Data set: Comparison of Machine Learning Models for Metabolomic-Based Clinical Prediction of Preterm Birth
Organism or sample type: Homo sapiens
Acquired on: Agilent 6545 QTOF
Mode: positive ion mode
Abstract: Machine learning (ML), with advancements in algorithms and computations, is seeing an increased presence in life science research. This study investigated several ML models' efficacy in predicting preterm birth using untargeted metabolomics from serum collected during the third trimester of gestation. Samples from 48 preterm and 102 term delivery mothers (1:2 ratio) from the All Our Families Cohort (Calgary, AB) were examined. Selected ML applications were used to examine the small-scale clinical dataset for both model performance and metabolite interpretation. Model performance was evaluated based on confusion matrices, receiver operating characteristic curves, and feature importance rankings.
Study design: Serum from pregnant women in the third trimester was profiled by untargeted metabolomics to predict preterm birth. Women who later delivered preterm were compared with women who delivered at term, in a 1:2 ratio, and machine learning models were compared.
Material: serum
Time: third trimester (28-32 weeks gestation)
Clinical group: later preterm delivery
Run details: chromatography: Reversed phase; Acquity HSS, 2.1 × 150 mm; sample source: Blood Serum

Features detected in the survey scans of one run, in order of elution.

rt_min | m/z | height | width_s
5.85 | 331.617 | 5.8e2 | 5
5.85 | 312.649 | 5.2e2 | 3
5.85 | 90.976 | 4.7e2 | 3
5.85 | 333.038 | 4.5e2 | 3
5.85 | 341.190 | 4.4e2 | 4
5.85 | 117.091 | 1.4e3 | 5
5.85 | 360.057 | 1.3e3 | 3
5.85 | 107.966 | 1.1e3 | 4
5.85 | 263.057 | 9.2e2 | 3
5.85 | 140.068 | 6.2e2 | 6
5.85 | 203.111 | 6.0e2 | 5
5.85 | 314.149 | 5.5e2 | 4
5.85 | 155.038 | 5.3e2 | 4
5.85 | 432.163 | 5.2e2 | 3
5.85 | 245.047 | 5.1e2 | 4
5.85 | 334.136 | 4.9e2 | 4
5.86 | 291.051 | 2.5e3 | 4
5.86 | 324.134 | 1.0e3 | 5
5.86 | 217.589 | 1.0e3 | 4
5.86 | 217.085 | 7.1e2 | 3
5.86 | 456.140 | 5.6e2 | 4
5.86 | 533.186 | 5.0e2 | 4
5.86 | 343.067 | 2.7e3 | 4
5.86 | 186.004 | 5.2e2 | 3
5.86 | 131.929 | 4.6e2 | 4
5.87 | 281.097 | 1.6e3 | 4
5.87 | 581.349 | 1.8e3 | 8
5.88 | 267.120 | 2.3e3 | 6
5.88 | 235.092 | 1.5e3 | 8
5.88 | 136.056 | 1.5e3 | 9
5.88 | 253.103 | 5.7e2 | 8
5.88 | 329.192 | 1.5e3 | 6
5.88 | 112.990 | 5.7e2 | 9
5.89 | 375.234 | 2.1e3 | 8
5.89 | 237.109 | 1.2e3 | 7
5.89 | 241.104 | 7.1e2 | 4
5.90 | 265.104 | 1.6e3 | 3
5.90 | 149.012 | 8.4e2 | 9
5.90 | 196.131 | 8.3e2 | 3
5.90 | 172.028 | 1.6e3 | 9
5.90 | 123.080 | 9.5e2 | 6
5.90 | 582.352 | 5.3e2 | 8
5.90 | 465.246 | 4.6e2 | 3
5.91 | 245.115 | 5.0e2 | 5
5.91 | 239.125 | 2.5e3 | 6
5.91 | 290.044 | 7.5e2 | 9
5.92 | 355.126 | 1.1e3 | 3
5.92 | 156.138 | 6.4e2 | 4
5.93 | 207.099 | 2.5e3 | 11
5.93 | 229.141 | 1.3e3 | 4
5.93 | 251.125 | 8.8e2 | 9
5.93 | 157.083 | 4.8e2 | 11
5.95 | 179.104 | 8.9e2 | 4
5.95 | 625.375 | 1.3e3 | 7
5.95 | 273.167 | 1.2e3 | 4
5.95 | 279.156 | 7.5e2 | 8
5.96 | 374.214 | 1.1e3 | 5
5.96 | 419.260 | 2.8e3 | 9
5.96 | 152.016 | 5.4e2 | 3
5.96 | 289.141 | 4.6e2 | 4
5.97 | 223.130 | 1.9e3 | 4
5.97 | 177.091 | 7.3e2 | 4
5.98 | 139.112 | 2.1e3 | 3
5.98 | 219.098 | 1.3e3 | 5
5.98 | 157.122 | 1.3e3 | 3
5.98 | 287.182 | 1.2e3 | 6
5.98 | 209.078 | 7.9e2 | 5
5.98 | 420.264 | 5.4e2 | 9
5.98 | 109.101 | 4.7e2 | 6
5.99 | 217.081 | 5.0e2 | 4
6.00 | 333.144 | 1.9e3 | 3
6.00 | 121.101 | 6.0e2 | 3
6.00 | 144.138 | 1.7e3 | 3
6.00 | 346.194 | 4.4e2 | 2
6.01 | 72.937 | 4.8e2 | 63
6.01 | 146.980 | 8.9e2 | 62
6.02 | 669.401 | 6.8e2 | 7
6.02 | 224.127 | 5.6e2 | 7
6.03 | 295.151 | 1.1e3 | 8
6.03 | 346.196 | 6.3e2 | 6
6.03 | 325.161 | 4.5e2 | 23
6.03 | 280.019 | 9.5e2 | 3
6.03 | 257.136 | 4.8e2 | 6
6.04 | 149.023 | 7.2e2 | 4
6.05 | 464.290 | 7.6e2 | 8
6.06 | 203.104 | 3.2e3 | 4
6.06 | 264.180 | 6.1e2 | 4
6.06 | 272.151 | 5.0e2 | 4
6.06 | 237.109 | 1.4e3 | 4
6.06 | 331.105 | 6.1e2 | 5
6.06 | 211.133 | 6.0e2 | 4
6.06 | 181.122 | 5.2e2 | 5
6.06 | 171.553 | 5.1e2 | 3
6.06 | 143.070 | 5.0e2 | 3
6.07 | 261.105 | 6.3e2 | 5
6.07 | 515.282 | 5.5e2 | 4
6.08 | 537.263 | 1.7e3 | 4
6.08 | 309.130 | 1.1e3 | 4
6.08 | 177.148 | 1.1e3 | 3
6.08 | 285.101 | 2.2e3 | 5
6.08 | 143.054 | 1.4e3 | 5
6.08 | 223.093 | 1.1e3 | 4
6.08 | 266.127 | 1.1e3 | 4
6.08 | 265.141 | 1.0e3 | 16
6.08 | 368.209 | 5.7e2 | 8
6.09 | 531.246 | 6.7e2 | 4
6.09 | 128.564 | 5.8e2 | 3
6.09 | 559.244 | 4.4e2 | 3
6.09 | 301.072 | 6.5e2 | 6
6.09 | 300.065 | 4.8e2 | 2
6.11 | 215.059 | 5.5e2 | 3
6.11 | 317.192 | 6.2e2 | 4
6.12 | 239.088 | 1.8e3 | 4
6.12 | 239.162 | 1.4e3 | 4
6.12 | 237.146 | 1.1e3 | 7
6.12 | 315.156 | 4.8e2 | 3
6.12 | 283.151 | 2.6e3 | 4
6.13 | 124.112 | 1.2e3 | 3
6.13 | 178.087 | 4.9e2 | 2
6.13 | 208.064 | 4.6e2 | 3
6.13 | 507.313 | 3.3e3 | 8
6.13 | 214.081 | 9.1e2 | 3
6.14 | 125.049 | 7.2e2 | 4
6.14 | 265.103 | 5.3e2 | 7
6.14 | 152.107 | 6.2e2 | 4
6.14 | 390.221 | 6.0e2 | 8
6.14 | 255.120 | 5.2e2 | 8
6.15 | 225.110 | 2.3e3 | 3
6.15 | 139.112 | 7.9e2 | 4
6.15 | 263.125 | 6.0e2 | 10
6.15 | 203.127 | 5.1e2 | 3
6.15 | 373.218 | 5.1e2 | 7
6.15 | 269.073 | 4.6e2 | 3
6.16 | 141.554 | 3.2e3 | 3
6.16 | 249.109 | 3.0e3 | 3
6.16 | 185.117 | 2.2e3 | 4
6.16 | 247.091 | 1.8e3 | 4
6.16 | 241.075 | 1.4e3 | 3
6.16 | 202.099 | 9.9e2 | 3
6.16 | 298.073 | 8.3e2 | 4
6.16 | 259.085 | 7.4e2 | 4
6.16 | 244.114 | 7.2e2 | 3
6.16 | 339.177 | 5.1e2 | 6
6.16 | 296.147 | 4.6e2 | 4
6.16 | 222.102 | 5.9e2 | 3
6.16 | 493.237 | 5.3e2 | 2
6.16 | 182.118 | 4.5e2 | 3
6.17 | 204.099 | 2.9e3 | 4
6.17 | 142.056 | 4.5e2 | 3
6.18 | 551.339 | 2.8e3 | 8
6.18 | 252.156 | 5.0e2 | 2
6.18 | 157.084 | 4.6e2 | 9
6.18 | 215.094 | 5.1e2 | 2
6.19 | 171.102 | 1.5e3 | 4
6.19 | 552.342 | 6.9e2 | 9
6.19 | 245.069 | 4.5e2 | 3
6.20 | 134.546 | 3.4e3 | 4
6.20 | 303.120 | 1.6e3 | 3
6.20 | 227.059 | 1.3e3 | 3
6.20 | 189.112 | 1.2e3 | 3
6.20 | 125.095 | 7.0e2 | 4
6.20 | 135.048 | 5.7e2 | 2
6.21 | 143.107 | 4.9e2 | 3
6.21 | 264.157 | 2.6e3 | 3
6.21 | 242.175 | 9.5e2 | 3
6.22 | 477.266 | 4.6e2 | 8
6.22 | 412.234 | 4.5e2 | 6
6.22 | 233.114 | 1.1e3 | 10
6.22 | 325.161 | 7.8e2 | 6
6.23 | 238.109 | 4.7e2 | 5
6.23 | 297.166 | 4.4e2 | 35
6.24 | 595.365 | 2.2e3 | 9
6.24 | 357.187 | 2.1e3 | 4
6.24 | 302.232 | 1.2e3 | 3
6.24 | 241.140 | 1.1e3 | 5
6.26 | 239.161 | 1.9e3 | 3
6.26 | 305.135 | 7.6e2 | 5
6.26 | 88.509 | 4.6e2 | 52
6.27 | 221.114 | 3.4e3 | 4
6.27 | 237.109 | 2.1e3 | 4
6.27 | 341.193 | 1.2e3 | 4
6.27 | 183.149 | 7.3e2 | 5
6.28 | 180.048 | 1.0e3 | 3
6.28 | 197.078 | 1.2e3 | 3
6.28 | 417.245 | 1.1e3 | 8
6.29 | 225.147 | 6.0e2 | 5
6.29 | 359.203 | 3.4e3 | 4
6.29 | 640.394 | 5.4e2 | 9
6.31 | 313.161 | 6.6e2 | 5
6.32 | 267.120 | 2.6e3 | 4
6.32 | 105.033 | 7.5e2 | 3
6.32 | 227.127 | 5.9e2 | 6
6.33 | 639.391 | 1.8e3 | 8
6.33 | 223.093 | 6.1e2 | 6
6.33 | 285.166 | 4.5e2 | 9
6.34 | 261.110 | 2.1e3 | 4
6.34 | 235.130 | 1.4e3 | 7
6.35 | 363.216 | 1.3e3 | 3
6.35 | 683.417 | 9.4e2 | 8
6.36 | 461.271 | 1.0e3 | 8
6.36 | 323.145 | 8.2e2 | 12
6.37 | 299.145 | 1.1e3 | 4
6.37 | 208.075 | 7.9e2 | 4
6.38 | 209.114 | 2.5e3 | 4
6.38 | 353.203 | 7.4e2 | 8
6.39 | 235.094 | 2.0e3 | 4
6.39 | 222.146 | 1.7e3 | 8
6.39 | 252.156 | 9.9e2 | 4
6.39 | 403.229 | 2.1e3 | 5
6.39 | 190.086 | 4.9e2 | 3
6.39 | 99.003 | 4.5e2 | 49
6.40 | 505.297 | 1.1e3 | 8
6.40 | 197.115 | 8.1e2 | 3
6.41 | 357.187 | 3.2e3 | 3
6.41 | 375.216 | 1.3e3 | 7
6.41 | 157.078 | 8.0e2 | 4
6.42 | 103.955 | 6.2e2 | 64
6.43 | 252.123 | 2.3e3 | 3
6.43 | 255.192 | 1.0e3 | 3
6.43 | 727.443 | 5.2e2 | 7
6.44 | 337.161 | 2.2e3 | 4
6.44 | 281.135 | 9.4e2 | 6
6.44 | 134.096 | 3.2e3 | 3
6.44 | 122.096 | 1.9e3 | 4
6.44 | 144.138 | 8.5e2 | 4
6.44 | 265.104 | 5.3e2 | 9
6.44 | 369.187 | 5.1e2 | 12
6.45 | 277.141 | 1.7e3 | 5
6.45 | 293.135 | 1.7e3 | 4
6.45 | 68.993 | 1.2e3 | 61
6.45 | 293.195 | 8.2e2 | 6
6.45 | 397.229 | 9.3e2 | 8
6.45 | 123.043 | 5.0e2 | 2
6.45 | 105.033 | 4.4e2 | 2
6.46 | 195.099 | 2.2e3 | 4
6.46 | 243.157 | 1.7e3 | 5
6.46 | 390.253 | 1.1e3 | 5
6.46 | 251.125 | 1.0e3 | 9
6.46 | 549.323 | 7.1e2 | 7
6.46 | 245.131 | 4.7e2 | 4
6.48 | 329.156 | 9.3e2 | 8
6.48 | 89.008 | 5.2e2 | 61
6.49 | 447.255 | 1.3e3 | 4
6.49 | 279.119 | 7.2e2 | 4
6.49 | 246.243 | 1.7e3 | 3
6.49 | 419.242 | 8.0e2 | 9
6.49 | 241.177 | 6.2e2 | 4
6.49 | 244.190 | 5.9e2 | 5
6.50 | 266.173 | 1.1e3 | 3
6.50 | 241.104 | 6.2e2 | 3
6.51 | 433.275 | 1.1e3 | 9
6.51 | 214.143 | 5.9e2 | 3
6.51 | 216.196 | 4.6e2 | 3
6.52 | 285.130 | 4.6e2 | 4
6.53 | 339.177 | 6.1e2 | 9
6.54 | 593.349 | 5.4e2 | 7
6.54 | 238.148 | 5.4e2 | 10
6.54 | 477.302 | 1.6e3 | 8
6.54 | 302.032 | 1.2e3 | 3
6.54 | 78.997 | 7.1e2 | 61
6.54 | 304.028 | 7.0e2 | 4
6.54 | 267.156 | 5.6e2 | 6
6.55 | 432.256 | 1.3e3 | 6
6.55 | 287.182 | 9.7e2 | 5
6.55 | 219.175 | 6.7e2 | 5
6.55 | 107.085 | 5.5e2 | 18
6.56 | 193.120 | 1.7e3 | 7
6.56 | 223.093 | 6.8e2 | 12
6.56 | 491.281 | 7.2e2 | 6
6.56 | 291.120 | 5.4e2 | 4
6.58 | 219.098 | 6.3e2 | 5
6.58 | 280.188 | 4.4e2 | 5
6.58 | 227.104 | 2.8e3 | 3
6.58 | 294.167 | 6.5e2 | 3
6.58 | 441.255 | 6.5e2 | 8
6.59 | 521.328 | 2.1e3 | 9
6.59 | 121.088 | 1.6e3 | 4
6.59 | 241.140 | 1.4e3 | 6
6.59 | 205.122 | 4.5e2 | 4
6.59 | 122.096 | 1.1e3 | 5
6.60 | 263.125 | 1.6e3 | 6
6.60 | 369.150 | 9.5e2 | 3
6.60 | 123.080 | 5.8e2 | 7
6.60 | 236.162 | 5.0e2 | 3
6.60 | 144.138 | 1.6e3 | 3
6.60 | 208.134 | 5.3e2 | 3
6.61 | 387.234 | 1.5e3 | 6
6.61 | 369.187 | 6.5e2 | 4
6.62 | 157.085 | 1.0e3 | 5
6.62 | 543.312 | 8.4e2 | 2
6.62 | 213.043 | 8.2e2 | 4
6.62 | 315.088 | 6.1e2 | 3
6.62 | 299.117 | 2.2e3 | 3
6.62 | 565.354 | 2.2e3 | 8
6.62 | 565.294 | 1.3e3 | 2
6.62 | 150.062 | 1.2e3 | 4
6.62 | 225.148 | 8.3e2 | 4
6.62 | 280.143 | 7.9e2 | 2
6.62 | 535.307 | 5.4e2 | 10
6.63 | 214.143 | 9.6e2 | 3
6.63 | 345.121 | 5.2e2 | 3
6.63 | 368.128 | 4.7e2 | 4
6.64 | 263.161 | 2.3e3 | 4
6.64 | 331.208 | 1.5e3 | 7
6.64 | 156.138 | 7.0e2 | 3
6.66 | 609.380 | 2.1e3 | 9
6.66 | 278.172 | 5.6e2 | 3
6.66 | 256.190 | 4.5e2 | 3
6.67 | 289.095 | 6.9e2 | 4
6.67 | 142.562 | 1.5e3 | 3
6.67 | 401.167 | 1.5e3 | 3
6.67 | 131.001 | 5.4e2 | 4
6.68 | 109.101 | 1.3e3 | 4
6.68 | 227.125 | 1.2e3 | 3
6.69 | 331.151 | 6.0e2 | 5
6.69 | 653.407 | 1.9e3 | 9
6.70 | 183.101 | 7.5e2 | 15
6.70 | 257.136 | 4.3e2 | 6
6.71 | 313.161 | 3.0e3 | 5
6.71 | 61.508 | 4.7e2 | 8
6.71 | 170.154 | 5.7e2 | 3
6.72 | 271.114 | 1.6e3 | 5
6.72 | 141.958 | 1.4e3 | 78
6.72 | 375.234 | 1.2e3 | 5
6.72 | 360.211 | 1.1e3 | 9
6.73 | 697.433 | 9.8e2 | 9
6.74 | 327.177 | 2.6e3 | 6
6.75 | 251.125 | 1.5e3 | 7
6.75 | 265.177 | 5.4e2 | 4
6.75 | 253.177 | 6.2e2 | 3
6.75 | 238.143 | 5.3e2 | 4
6.76 | 356.279 | 8.4e2 | 3
6.76 | 309.166 | 7.4e2 | 11
6.76 | 208.133 | 7.2e2 | 4
6.76 | 239.125 | 2.4e3 | 3
6.76 | 301.161 | 4.9e2 | 7
6.76 | 169.076 | 4.8e2 | 3
6.77 | 153.128 | 1.2e3 | 4
6.77 | 312.088 | 1.0e3 | 4
6.77 | 217.143 | 9.8e2 | 3
6.77 | 247.130 | 9.3e2 | 4
6.77 | 253.140 | 9.0e2 | 5
6.77 | 269.172 | 8.2e2 | 4
6.77 | 236.117 | 7.5e2 | 2
6.77 | 135.117 | 6.2e2 | 4
6.77 | 471.224 | 5.8e2 | 3
6.77 | 283.089 | 5.6e2 | 4
6.77 | 261.107 | 3.1e3 | 3
6.77 | 382.224 | 1.3e3 | 9
6.77 | 297.130 | 7.3e2 | 4
6.77 | 149.064 | 6.6e2 | 4
6.77 | 177.089 | 6.0e2 | 4
6.77 | 355.208 | 5.9e2 | 3
6.77 | 271.062 | 5.3e2 | 3
6.78 | 255.090 | 2.1e3 | 3
6.78 | 273.101 | 1.0e3 | 4
6.78 | 311.145 | 1.0e3 | 10
6.79 | 741.458 | 6.0e2 | 7
6.79 | 419.260 | 5.9e2 | 7
6.79 | 257.172 | 5.4e2 | 5
6.79 | 356.217 | 5.0e2 | 3
6.80 | 334.237 | 1.5e3 | 3
6.80 | 193.120 | 1.1e3 | 5
6.80 | 123.091 | 5.8e2 | 56
6.80 | 263.125 | 2.9e3 | 5
6.80 | 237.109 | 1.5e3 | 7
6.80 | 404.237 | 1.4e3 | 9
6.80 | 226.974 | 9.2e2 | 3
6.81 | 123.080 | 6.1e2 | 13
6.81 | 225.110 | 4.7e2 | 3
6.82 | 404.739 | 5.0e2 | 9
6.82 | 188.164 | 9.3e2 | 4
6.82 | 231.098 | 4.5e2 | 4
6.83 | 210.146 | 2.3e3 | 4
6.83 | 431.260 | 1.2e3 | 7
6.83 | 383.203 | 1.0e3 | 3
6.83 | 135.945 | 5.5e2 | 60
6.83 | 217.081 | 4.6e2 | 2
6.83 | 266.173 | 4.6e2 | 3
6.84 | 426.250 | 1.2e3 | 8
6.85 | 265.141 | 1.3e3 | 5
6.85 | 219.175 | 6.5e2 | 4
6.85 | 448.765 | 5.6e2 | 7
6.85 | 107.966 | 4.4e2 | 18
6.86 | 463.285 | 5.6e2 | 11
6.87 | 475.286 | 1.3e3 | 8
6.87 | 119.960 | 5.2e2 | 43
6.87 | 101.949 | 4.7e2 | 41
6.87 | 448.263 | 1.1e3 | 7
6.87 | 206.116 | 6.4e2 | 4
6.88 | 315.177 | 2.0e3 | 3
6.88 | 389.214 | 6.7e2 | 4
6.88 | 305.195 | 4.8e2 | 3
6.88 | 264.158 | 1.3e3 | 4
6.88 | 369.141 | 4.5e2 | 3
6.89 | 205.120 | 2.7e3 | 3
6.89 | 470.277 | 7.6e2 | 8
6.89 | 514.302 | 4.5e2 | 7
6.90 | 492.289 | 6.2e2 | 9
6.90 | 230.175 | 1.4e3 | 6
